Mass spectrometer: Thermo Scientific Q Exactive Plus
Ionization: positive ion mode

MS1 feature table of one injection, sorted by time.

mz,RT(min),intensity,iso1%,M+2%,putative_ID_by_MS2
191.590,0.75,4.8e6,-,-,
147.113,0.76,6.0e7,-,-,
133.061,0.76,4.8e7,4,-,
176.092,0.76,1.8e7,7,-,C7H14NO4+
185.032,0.76,1.5e7,-,-,
105.110,0.76,7.8e6,-,-,
319.161,0.76,7.1e6,11,-,
171.017,0.76,5.9e6,-,-,
218.102,0.76,5.2e6,-,-,
147.076,0.77,1.2e8,5,-,Glutamine; C5H10N2O3 [M+H]+
134.045,0.77,8.9e7,-,-,C4H7NO4 [M+H]+
84.044,0.77,5.8e7,6,-,C4H6NO+
134.117,0.77,2.7e7,-,-,
203.150,0.77,2.7e7,-,-,
214.059,0.77,2.5e7,-,-,
224.113,0.77,2.4e7,9,-,
253.129,0.77,2.1e7,12,-,
225.123,0.77,1.8e7,-,-,
160.097,0.77,1.4e7,-,-,
126.022,0.77,1.2e7,-,-,
167.074,0.77,1.1e7,-,-,
88.039,0.77,1.1e7,-,-,
244.165,0.77,8.7e6,13,-,
116.034,0.77,8.0e6,-,-,
91.058,0.77,7.3e6,-,-,
255.134,0.77,6.7e6,-,-,
206.102,0.77,5.9e6,12,-,
191.066,0.77,5.1e6,-,-,
204.098,0.77,4.7e6,-,-,
238.155,0.77,4.7e6,-,-,
148.060,0.78,5.7e8,5,1,
130.050,0.78,1.7e8,5,-,
120.065,0.78,1.3e8,4,-,
176.103,0.78,8.9e7,6,2,Citrulline; C6H13N3O3 [M+H]+
229.129,0.78,6.8e7,10,-,C9H17N4O3+
219.026,0.78,6.1e7,6,7,
159.076,0.78,5.3e7,6,-,
247.140,0.78,5.2e7,9,2,C9H19N4O4+
102.055,0.78,3.9e7,-,-,
162.112,0.78,3.8e7,7,-,
203.052,0.78,1.8e7,-,-,
132.065,0.78,1.7e7,-,-,
272.171,0.78,1.4e7,11,-,
177.087,0.78,1.1e7,-,-,
166.053,0.78,9.6e6,-,-,
213.123,0.78,8.9e6,-,-,
200.044,0.78,8.5e6,-,-,
357.224,0.78,8.4e6,-,-,
381.079,0.78,7.1e6,-,-,
179.116,0.78,5.8e6,-,-,
86.060,0.78,5.4e6,-,-,
291.118,0.78,5.3e6,-,-,
259.140,0.78,5.2e6,-,-,
139.531,0.78,4.9e6,-,-,
87.044,0.78,4.9e6,-,-,
113.071,0.78,4.6e6,-,-,
262.103,0.78,4.5e6,-,-,
114.066,0.79,1.2e8,-,-,
434.224,0.79,2.3e7,18,-,C17H32N5O8+
266.123,0.79,1.1e7,11,-,
290.076,0.79,1.1e7,-,-,
282.087,0.79,1.1e7,-,-,
221.113,0.79,1.0e7,-,-,
301.150,0.79,8.6e6,12,-,
235.092,0.79,7.4e6,-,-,
157.061,0.79,6.6e6,-,-,
198.097,0.79,5.7e6,-,-,
144.102,0.79,5.6e6,-,-,
334.160,0.79,5.6e6,-,-,
85.028,0.79,4.9e6,-,-,
192.055,0.79,4.7e6,-,-,
146.117,0.80,6.1e8,7,-,C7H16NO2+
132.077,0.80,1.1e8,-,-,C4H10N3O2+
218.125,0.80,3.1e7,-,-,C7H16N5O3+
161.092,0.80,1.9e7,-,-,C6H13N2O3+
422.105,0.80,1.6e7,17,-,
175.595,0.80,1.3e7,18,-,
310.113,0.80,1.3e7,-,-,
208.610,0.80,1.1e7,16,-,
199.605,0.80,9.8e6,20,-,
276.119,0.80,9.0e6,10,26,
249.108,0.80,7.6e6,-,-,
190.118,0.80,5.4e6,-,-,
175.071,0.80,4.9e6,-,-,
118.086,0.82,1.8e8,-,-,
104.070,0.82,4.8e7,4,-,
117.074,0.82,3.3e7,5,12,
189.123,0.82,2.5e7,8,-,
222.097,0.82,2.2e7,9,-,
260.053,0.82,1.7e7,8,-,
384.149,0.82,1.3e7,-,-,
205.082,0.82,1.2e7,-,-,
191.102,0.82,6.5e6,-,-,
369.150,0.82,6.3e6,-,-,
284.135,0.82,5.9e6,-,-,
255.145,0.82,5.3e6,-,-,
171.076,0.82,4.8e6,-,-,
190.071,0.82,4.7e6,-,-,
116.075,0.82,4.5e6,-,-,
101.060,0.83,2.4e8,5,-,
